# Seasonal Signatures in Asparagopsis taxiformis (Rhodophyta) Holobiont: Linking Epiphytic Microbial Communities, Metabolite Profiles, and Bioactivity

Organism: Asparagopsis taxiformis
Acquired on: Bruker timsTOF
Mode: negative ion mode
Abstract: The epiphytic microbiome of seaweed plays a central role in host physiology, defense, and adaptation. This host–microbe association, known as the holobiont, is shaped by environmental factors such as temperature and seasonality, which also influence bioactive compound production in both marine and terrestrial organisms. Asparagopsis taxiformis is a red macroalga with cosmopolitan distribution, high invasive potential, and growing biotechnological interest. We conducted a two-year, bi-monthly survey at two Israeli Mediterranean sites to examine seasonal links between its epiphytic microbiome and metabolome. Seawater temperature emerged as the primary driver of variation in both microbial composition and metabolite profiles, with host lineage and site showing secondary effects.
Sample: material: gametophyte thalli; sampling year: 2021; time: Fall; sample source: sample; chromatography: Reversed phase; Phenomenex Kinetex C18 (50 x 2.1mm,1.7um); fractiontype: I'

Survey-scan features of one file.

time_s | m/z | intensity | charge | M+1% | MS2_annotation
426 | 659.2698 | 5.7e3 | 1 | 25 |
426 | 297.2436 | 4.3e3 | - | - |
427 | 271.2284 | 8.9e3 | - | - |
429 | 312.2546 | 7.8e3 | - | - |
430 | 325.1847 | 9.6e4 | 1 | 22 |
430 | 483.2730 | 4.8e4 | 1 | 23 | LPG 16:0, C22H45O9P [M-H]-
430 | 505.2553 | 7.4e3 | - | - |
430 | 365.1755 | 7.1e3 | - | - |
430 | 471.1414 | 4.4e3 | - | - |
430 | 527.2373 | 3.5e3 | - | - |
430 | 340.2861 | 3.3e3 | - | - |
431 | 362.2374 | 8.8e3 | - | - |
431 | 235.1343 | 6.6e3 | - | - |
433 | 293.1786 | 1.4e4 | 1 | 19 |
433 | 581.3006 | 3.8e3 | - | - |
434 | 421.2266 | 1.4e5 | 1 | 23 |
434 | 443.2082 | 6.5e3 | - | - |
434 | 483.2007 | 4.2e3 | - | - |
435 | 326.2705 | 1.9e4 | 1 | 23 |
435 | 284.1565 | 9.4e3 | 2 | 33 |
436 | 667.2122 | 5.8e3 | - | - |
436 | 295.2283 | 5.6e3 | - | - |
437 | 509.2889 | 1.5e4 | 1 | 29 |
439 | 294.9042 | 6.7e3 | - | - |
439 | 299.2596 | 3.9e3 | - | - |
440 | 334.8966 | 6.9e3 | - | - |
440 | 383.2440 | 4.4e3 | 1 | 24 |
444 | 339.2002 | 7.4e4 | 1 | 23 |
444 | 225.1861 | 5.1e3 | - | - |
444 | 379.1926 | 4.7e3 | - | - |
444 | 485.1572 | 3.7e3 | - | - |
447 | 287.2230 | 3.9e3 | - | - |
448 | 653.3014 | 5.5e3 | - | - |
450 | 337.2059 | 6.2e3 | - | - |
451 | 653.3758 | 3.6e4 | 1 | 33 |
451 | 713.3968 | 2.3e4 | 1 | 34 |
451 | 675.3575 | 1.3e4 | 1 | 36 |
451 | 697.3389 | 6.6e3 | - | - |
451 | 213.1862 | 4.1e3 | - | - |
453 | 583.3162 | 1.2e4 | 1 | 35 |
453 | 354.3014 | 4.1e3 | - | - |
455 | 719.3681 | 8.5e3 | 1 | 38 |
458 | 473.2826 | 1.5e4 | 1 | 26 |
458 | 381.2315 | 3.3e3 | - | - |
459 | 297.2437 | 1.8e4 | 1 | 23 |
459 | 313.2385 | 7.3e3 | - | - |
464 | 321.2103 | 5.8e3 | - | - |
466 | 299.2018 | 4.5e4 | 1 | 23 |
466 | 368.3171 | 9.0e3 | 1 | 23 |
468 | 357.2545 | 6.4e3 | - | - |
469 | 299.2595 | 1.6e4 | 1 | 20 |
472 | 239.2019 | 8.9e3 | - | - |
473 | 233.1551 | 2.3e4 | 1 | 14 |
474 | 255.2333 | 3.9e4 | 1 | 17 |
474 | 419.2803 | 5.8e3 | - | - |
478 | 301.2175 | 4.2e3 | - | - |
479 | 227.2019 | 1.6e5 | 1 | 15 |
482 | 277.2175 | 9.9e3 | 1 | 20 |
485 | 475.3426 | 3.4e3 | - | - |
486 | 250.1452 | 4.5e3 | - | - |
486 | 341.2696 | 3.5e3 | - | - |
487 | 491.3221 | 1.3e4 | 1 | 26 |
487 | 551.3437 | 8.9e3 | 1 | 29 |
487 | 513.3041 | 4.2e3 | - | - |
487 | 527.2989 | 3.5e3 | - | - |
489 | 333.2436 | 8.8e3 | 1 | 22 |
492 | 666.0596 | 6.5e3 | 1 | 48 |
497 | 205.1599 | 2.0e5 | 1 | 16 |
498 | 439.3216 | 3.5e3 | - | - |
500 | 253.2176 | 1.4e5 | 1 | 18 |
502 | 291.1969 | 4.5e4 | 1 | 21 |
502 | 281.2487 | 1.1e4 | 1 | 23 |
506 | 303.2332 | 4.0e3 | - | - |
507 | 429.2472 | 4.5e3 | - | - |
507 | 511.3280 | 3.5e3 | - | - |
508 | 241.2175 | 1.1e5 | 1 | 16 |
508 | 440.3097 | 6.9e3 | - | - |
512 | 279.2332 | 1.9e5 | 1 | 20 |
512 | 353.3062 | 2.2e4 | 1 | 25 |
512 | 525.3432 | 7.9e3 | 1 | 35 |
515 | 271.2282 | 7.4e3 | - | - |
517 | 446.3393 | 3.4e3 | - | - |
519 | 301.2174 | 2.2e4 | 1 | 27 |
521 | 439.3065 | 2.9e4 | 1 | 26 |
521 | 361.2748 | 1.8e4 | 1 | 25 |
521 | 484.3057 | 8.3e3 | - | - |
523 | 465.3052 | 7.0e3 | - | - |
525 | 267.2333 | 3.8e4 | 1 | 19 |
527 | 352.3223 | 2.3e4 | 1 | 27 |
527 | 412.3433 | 1.5e4 | 1 | 28 |
527 | 351.2907 | 1.3e4 | 1 | 26 |
527 | 334.3118 | 5.5e3 | - | - |
527 | 522.3806 | 5.1e3 | 1 | 39 |
527 | 307.1956 | 4.7e3 | - | - |
527 | 669.4584 | 4.2e3 | - | - |
527 | 398.3279 | 3.6e3 | - | - |
527 | 549.3832 | 3.3e3 | - | - |
528 | 534.3028 | 7.2e3 | - | - |
529 | 534.3807 | 4.1e3 | - | - |
530 | 350.3064 | 7.9e3 | 1 | 25 |
530 | 428.3381 | 5.7e3 | - | - |
532 | 479.3199 | 1.4e4 | 1 | 30 |
532 | 690.2834 | 7.9e3 | - | - |
532 | 467.2313 | 4.2e3 | 1 | 39 |
536 | 255.2332 | 2.0e6 | 1 | 17 |
536 | 785.4511 | 4.9e4 | 1 | 46 |
536 | 323.2212 | 5.2e3 | - | - |
536 | 295.2259 | 5.0e3 | - | - |
538 | 585.5284 | 2.0e4 | 1 | 43 |
538 | 549.3830 | 9.4e3 | - | - |
538 | 590.4458 | 4.7e3 | - | - |
538 | 337.2366 | 4.0e3 | - | - |
538 | 561.4377 | 3.7e3 | - | - |
538 | 729.6244 | 3.3e3 | 1 | 57 |
538 | 943.3726 | 3.2e3 | - | - |
540 | 667.4091 | 3.2e4 | 1 | 38 |
540 | 461.3626 | 3.8e3 | - | - |
540 | 680.3178 | 3.5e3 | 1 | 36 |
541 | 329.2883 | 6.9e4 | 1 | 26 |
541 | 355.3217 | 5.6e4 | 1 | 22 |
541 | 516.2880 | 3.7e3 | 1 | 35 |
543 | 855.4927 | 8.6e3 | 1 | 48 |
543 | 811.4662 | 7.4e3 | 1 | 47 |
543 | 761.4508 | 5.3e3 | 1 | 50 |
545 | 443.2419 | 4.7e4 | 1 | 33 |
545 | 576.4296 | 4.1e3 | - | - |
545 | 371.0660 | 3.7e3 | - | - |
546 | 303.2330 | 5.1e4 | 1 | 22 |
546 | 588.4302 | 8.9e3 | - | - |
548 | 651.4472 | 1.9e4 | 1 | 45 |
548 | 637.4311 | 6.4e3 | 1 | 41 |
550 | 281.2486 | 1.2e6 | 1 | 20 |
550 | 655.4208 | 2.3e5 | 1 | 43 | C39H59O8-
550 | 691.3974 | 6.6e4 | - | - | C39H60ClO8-
550 | 611.5432 | 1.5e4 | 1 | 47 |
550 | 563.3982 | 1.4e4 | 1 | 44 |
550 | 701.4255 | 1.2e4 | - | - | C40H61O10-
550 | 604.4609 | 6.8e3 | - | - |
550 | 349.2363 | 3.7e3 | - | - |
552 | 787.4658 | 2.3e4 | 1 | 46 |
552 | 921.3876 | 1.6e4 | 1 | 42 |
552 | 295.2643 | 1.6e4 | - | - |
552 | 634.4719 | 1.1e4 | 1 | 36 |
552 | 869.5070 | 6.1e3 | 1 | 57 |
554 | 737.4507 | 1.8e5 | 1 | 41 |
554 | 649.4312 | 7.2e3 | - | - |
554 | 590.4456 | 7.0e3 | - | - |
555 | 695.3124 | 1.9e4 | 1 | 39 |
555 | 607.4247 | 1.5e4 | 1 | 35 |
555 | 681.2956 | 8.0e3 | - | - |
557 | 763.4650 | 5.5e4 | 1 | 45 |
557 | 813.4817 | 8.8e3 | 1 | 50 |
559 | 407.2654 | 9.9e4 | 1 | 29 |
559 | 415.3064 | 1.2e4 | - | - |
559 | 843.3910 | 7.2e3 | 1 | 47 |
561 | 468.2887 | 1.0e4 | 1 | 44 |
561 | 574.4510 | 9.8e3 | 1 | 42 |
562 | 789.4817 | 2.2e4 | 1 | 41 |
562 | 577.4139 | 2.2e4 | 1 | 38 |
562 | 997.4199 | 1.3e4 | 1 | 55 |
562 | 665.4393 | 1.1e4 | 1 | 34 |
562 | 589.4137 | 7.6e3 | 1 | 41 |
562 | 307.2643 | 4.1e3 | - | - |
564 | 839.4973 | 3.5e5 | 1 | 49 |
564 | 751.4656 | 1.4e4 | - | - |
566 | 269.2487 | 1.3e5 | 1 | 18 |
566 | 599.5442 | 3.3e3 | - | - |
568 | 467.2864 | 2.9e4 | - | - |
568 | 453.2706 | 2.1e4 | 1 | 32 |
568 | 815.4968 | 9.0e3 | - | - |
568 | 873.4570 | 7.4e3 | - | - |
568 | 621.4405 | 3.7e3 | - | - |
570 | 691.4548 | 1.1e4 | 1 | 35 |
570 | 1001.3691 | 6.9e3 | 1 | 47 |
570 | 239.0598 | 5.4e3 | - | - |
572 | 591.4293 | 7.6e4 | 1 | 35 |
572 | 949.4195 | 2.2e4 | - | - |
572 | 658.2767 | 1.9e4 | 1 | 30 |
572 | 672.2924 | 9.8e3 | - | - |
572 | 305.2486 | 5.0e3 | - | - |
574 | 765.4816 | 2.3e6 | 1 | 41 |
574 | 603.4297 | 4.3e3 | 1 | 35 |
577 | 791.4973 | 9.5e4 | 1 | 45 |
577 | 575.4348 | 6.6e3 | - | - |
577 | 653.4271 | 5.4e3 | 1 | 45 |
579 | 841.5120 | 4.4e4 | 1 | 48 |
579 | 567.3901 | 2.5e4 | 1 | 38 |
579 | 242.1762 | 1.7e4 | - | - |
579 | 157.1233 | 9.7e3 | - | - |
579 | 953.3696 | 8.0e3 | - | - |
581 | 295.2643 | 1.3e5 | 1 | 20 |
581 | 561.4190 | 1.0e4 | - | - |
583 | 339.3268 | 8.7e4 | 1 | 22 |
583 | 223.0283 | 1.8e4 | - | - |
583 | 817.5126 | 6.8e3 | - | - |
583 | 673.4823 | 3.9e3 | - | - |
583 | 224.0286 | 3.5e3 | - | - |
585 | 605.4450 | 1.1e4 | 1 | 39 |
585 | 369.3007 | 4.2e3 | - | - |
587 | 779.4975 | 3.6e4 | 1 | 47 |
589 | 686.3078 | 1.6e5 | 1 | 30 |
589 | 700.3237 | 8.9e4 | 1 | 31 |
589 | 516.2876 | 1.5e4 | 1 | 30 |
589 | 640.3031 | 1.2e4 | 1 | 32 |
589 | 476.2752 | 6.6e3 | 1 | 31 |
589 | 496.2819 | 6.4e3 | 1 | 28 |
589 | 676.2768 | 6.4e3 | 1 | 30 |
589 | 556.3002 | 4.8e3 | 1 | 30 |
589 | 391.0209 | 4.4e3 | - | - |
589 | 680.3174 | 4.1e3 | - | - |
589 | 405.0366 | 4.1e3 | - | - |
591 | 658.2770 | 2.9e4 | 1 | 28 |
591 | 575.4343 | 2.5e4 | - | - |
591 | 667.4213 | 2.1e4 | - | - |
591 | 672.2923 | 1.8e4 | 1 | 33 |
591 | 488.2576 | 4.1e3 | - | - |
591 | 805.5132 | 3.7e3 | - | - |
592 | 693.4708 | 2.7e4 | 1 | 40 |
592 | 332.2965 | 3.4e3 | - | - |
594 | 283.2644 | 1.3e6 | 1 | 18 |
594 | 613.5597 | 2.6e4 | 1 | 50 |
594 | 757.6552 | 5.1e3 | - | - |
598 | 793.5139 | 5.5e5 | 1 | 46 |
598 | 383.3532 | 7.9e3 | - | - |
600 | 819.5290 | 1.7e4 | 1 | 44 |
600 | 859.5359 | 8.9e3 | - | - |
600 | 769.5015 | 4.9e3 | - | - |
600 | 479.3742 | 4.7e3 | - | - |
602 | 309.2800 | 2.2e4 | 1 | 23 |
602 | 719.4864 | 1.1e4 | 1 | 50 |
602 | 452.2942 | 3.5e3 | - | - |
604 | 949.6084 | 5.9e3 | 1 | 45 |
604 | 589.4513 | 4.2e3 | - | - |
607 | 538.4472 | 9.6e3 | 1 | 39 |
607 | 456.8709 | 6.9e3 | 2 | 72 |
607 | 745.5016 | 6.7e3 | 1 | 37 |
607 | 313.0785 | 5.1e3 | - | - |
607 | 697.6528 | 4.1e3 | 1 | 56 |
607 | 124.9244 | 3.6e3 | - | - |
609 | 367.3578 | 1.7e5 | 1 | 25 |
609 | 423.4204 | 1.1e4 | 1 | 33 |
609 | 807.5284 | 3.4e3 | 1 | 63 |
611 | 707.4860 | 8.0e3 | 1 | 40 |
611 | 720.2936 | 4.6e3 | - | - |
611 | 328.2856 | 3.2e3 | - | - |
613 | 451.2928 | 1.2e4 | - | - |
613 | 216.8330 | 5.2e3 | - | - |
615 | 405.2860 | 8.1e3 | 1 | 30 |
615 | 441.2626 | 5.8e3 | - | - |
615 | 393.3736 | 5.5e3 | - | - |
617 | 311.2957 | 2.3e4 | - | - |
619 | 389.3090 | 2.5e5 | 1 | 27 |
619 | 733.5024 | 3.6e3 | 1 | 45 |
621 | 375.2934 | 9.6e4 | 1 | 28 |
621 | 407.3529 | 1.0e4 | - | - |
621 | 655.4219 | 1.0e4 | 1 | 40 |
621 | 351.2028 | 4.0e3 | - | - |
621 | 818.3080 | 3.7e3 | 1 | 35 |
622 | 700.3236 | 4.8e4 | - | - |
622 | 821.5437 | 3.3e4 | 1 | 51 |
622 | 459.3263 | 5.2e3 | - | - |
622 | 847.5587 | 4.9e3 | - | - |
622 | 832.3229 | 4.8e3 | 1 | 39 |
622 | 702.3291 | 3.5e3 | - | - |
622 | 395.3892 | 3.4e3 | - | - |
624 | 218.8310 | 3.4e3 | - | - |
626 | 621.4370 | 2.8e4 | 1 | 38 |
626 | 607.4211 | 1.8e4 | 1 | 39 |
626 | 931.4562 | 1.5e4 | 1 | 50 |
626 | 297.2803 | 1.0e4 | - | - |
626 | 597.3921 | 8.1e3 | 1 | 35 |
626 | 873.5754 | 4.6e3 | 1 | 54 |
626 | 365.2650 | 4.0e3 | - | - |
628 | 905.4402 | 6.6e3 | 1 | 42 |
628 | 182.9888 | 4.2e3 | - | - |
628 | 299.0446 | 3.7e3 | - | - |
628 | 885.5725 | 3.5e3 | - | - |
628 | 681.4688 | 3.4e3 | - | - |
630 | 520.3928 | 1.1e5 | - | - |
630 | 450.2961 | 2.0e4 | - | - |
630 | 297.0475 | 7.5e3 | - | - |
630 | 564.4632 | 6.3e3 | 1 | 39 |
630 | 377.2948 | 5.6e3 | - | - |
630 | 915.5989 | 5.2e3 | - | - |
630 | 645.4764 | 3.9e3 | - | - |
630 | 664.4896 | 3.4e3 | - | - |
632 | 759.5251 | 1.2e4 | 1 | 47 |
632 | 668.3176 | 9.1e3 | 1 | 34 |
632 | 745.5093 | 7.8e3 | 1 | 42 |
632 | 682.3335 | 6.2e3 | 1 | 37 |
632 | 735.4811 | 4.3e3 | 1 | 45 |
632 | 975.6240 | 4.3e3 | 1 | 51 |
634 | 329.2882 | 1.2e5 | 1 | 25 |
634 | 838.5754 | 5.5e3 | 1 | 30 |
634 | 633.4370 | 4.3e3 | - | - |
634 | 813.5276 | 3.4e3 | 1 | 59 |
635 | 761.5400 | 4.8e3 | 1 | 43 |
637 | 695.4744 | 4.0e3 | - | - |
637 | 607.4569 | 3.6e3 | 1 | 32 |
637 | 328.2856 | 3.5e3 | - | - |
639 | 849.5749 | 5.2e3 | 1 | 54 |
639 | 861.5765 | 5.1e3 | 1 | 68 |
639 | 734.3100 | 4.1e3 | - | - |
639 | 659.4922 | 4.0e3 | 1 | 39 |
639 | 344.2808 | 3.2e3 | - | - |
641 | 126.9050 | 1.3e5 | - | - |
641 | 112.9856 | 2.1e4 | - | - |
641 | 326.2702 | 1.2e4 | 1 | 23 |
641 | 721.5011 | 7.4e3 | 1 | 50 |
641 | 832.6767 | 5.2e3 | - | - |
641 | 621.4767 | 3.9e3 | 1 | 43 |
641 | 282.2809 | 3.2e3 | - | - |
643 | 688.5807 | 6.0e4 | 1 | 45 |
643 | 747.5179 | 2.7e4 | 1 | 45 |
643 | 769.5459 | 8.2e3 | 1 | 51 |
643 | 365.2843 | 4.9e3 | 1 | 31 |
643 | 409.3117 | 4.1e3 | - | - |
644 | 773.5341 | 3.7e4 | 1 | 42 |
644 | 786.6714 | 2.0e4 | - | - |
644 | 785.5414 | 1.1e4 | 1 | 47 |
644 | 864.5210 | 9.1e3 | 1 | 46 |
644 | 417.3404 | 7.7e3 | - | - |
644 | 935.4066 | 7.7e3 | 1 | 50 |
644 | 771.5258 | 7.3e3 | 1 | 42 |
644 | 850.5056 | 6.6e3 | 1 | 52 |
644 | 451.4520 | 5.2e3 | 1 | 34 |
644 | 172.8431 | 4.1e3 | - | - |
644 | 732.2939 | 4.0e3 | - | - |
644 | 909.3894 | 3.9e3 | - | - |
644 | 419.1512 | 3.7e3 | - | - |
646 | 701.5935 | 1.3e5 | 1 | 51 |
646 | 509.3616 | 1.3e5 | 1 | 35 |
646 | 654.3021 | 2.9e4 | 1 | 31 |
646 | 587.3390 | 2.8e4 | 1 | 40 |
646 | 653.4585 | 1.4e4 | 1 | 53 |
646 | 704.5954 | 1.1e4 | - | - |
646 | 162.9825 | 9.3e3 | - | - |
646 | 729.6249 | 8.2e3 | 1 | 62 |
646 | 804.4997 | 7.3e3 | 1 | 47 |
646 | 221.0672 | 4.5e3 | - | - |
646 | 403.3247 | 3.6e3 | - | - |
646 | 534.3017 | 3.4e3 | - | - |
646 | 357.3194 | 3.3e3 | - | - |
646 | 705.4733 | 3.2e3 | 1 | 50 |
648 | 677.5491 | 5.4e4 | 1 | 51 |
648 | 443.2421 | 1.4e4 | 1 | 33 |
648 | 840.4774 | 8.3e3 | 1 | 47 |
648 | 552.4633 | 6.8e3 | 1 | 38 |
648 | 705.5839 | 5.7e3 | 1 | 52 |
648 | 569.3289 | 4.5e3 | 1 | 35 |
648 | 527.4468 | 3.8e3 | - | - |
650 | 312.2910 | 2.8e5 | 1 | 21 |
650 | 694.2700 | 1.1e5 | 1 | 29 |
650 | 336.3273 | 9.9e4 | 1 | 24 |
650 | 423.0273 | 5.2e4 | 1 | 11 |
650 | 641.5727 | 3.1e4 | 1 | 55 |
650 | 396.3482 | 2.0e4 | - | - |
650 | 409.0116 | 1.1e4 | - | - |
650 | 658.2911 | 8.6e3 | 1 | 31 |
650 | 578.2684 | 6.3e3 | 1 | 33 |
650 | 172.9582 | 6.3e3 | - | - |
650 | 253.0931 | 5.5e3 | - | - |
650 | 821.6456 | 5.5e3 | 1 | 65 |
650 | 701.5429 | 4.8e3 | 1 | 61 |
650 | 761.5767 | 4.7e3 | 1 | 68 |
650 | 696.6143 | 4.7e3 | 1 | 58 |
650 | 638.2872 | 4.6e3 | 1 | 41 |
650 | 860.5030 | 3.7e3 | - | - |
650 | 382.3328 | 3.5e3 | - | - |
650 | 863.5896 | 3.5e3 | 1 | 61 |
650 | 525.3104 | 3.3e3 | - | - |
652 | 718.3144 | 1.1e6 | 1 | 30 |
652 | 704.2987 | 5.0e5 | 1 | 30 |
652 | 635.4527 | 2.8e5 | 1 | 39 | C37H63O8-
652 | 621.4371 | 2.1e5 | 1 | 40 |
652 | 611.4082 | 6.2e4 | 1 | 37 |
652 | 305.1976 | 6.2e4 | - | - |
652 | 1175.7749 | 3.0e4 | 1 | 77 |
652 | 575.4314 | 1.5e4 | - | - |
652 | 598.2749 | 1.5e4 | 1 | 33 |
652 | 611.3292 | 8.3e3 | 1 | 50 |
652 | 875.5910 | 5.2e3 | - | - |
652 | 718.5998 | 4.6e3 | 1 | 62 |
652 | 719.5488 | 3.4e3 | - | - |
652 | 1173.7596 | 3.4e3 | 1 | 87 |
654 | 239.0778 | 4.0e4 | 1 | 17 |
654 | 593.3735 | 2.7e4 | 1 | 47 |
654 | 551.3624 | 2.1e4 | 1 | 43 |
654 | 484.3053 | 1.8e4 | 1 | 27 |
654 | 787.5566 | 1.8e4 | 1 | 43 |
654 | 307.1956 | 5.7e3 | - | - |
654 | 597.3681 | 5.1e3 | 1 | 50 |
654 | 723.4538 | 4.2e3 | - | - |
654 | 763.5106 | 4.2e3 | 1 | 50 |
654 | 479.3049 | 3.6e3 | 1 | 42 |
654 | 899.4736 | 3.5e3 | - | - |
656 | 473.3849 | 3.3e5 | 1 | 36 |
656 | 533.4061 | 2.4e5 | 1 | 41 |
656 | 617.4819 | 1.0e5 | 1 | 51 |
656 | 533.3518 | 5.8e4 | 1 | 44 |
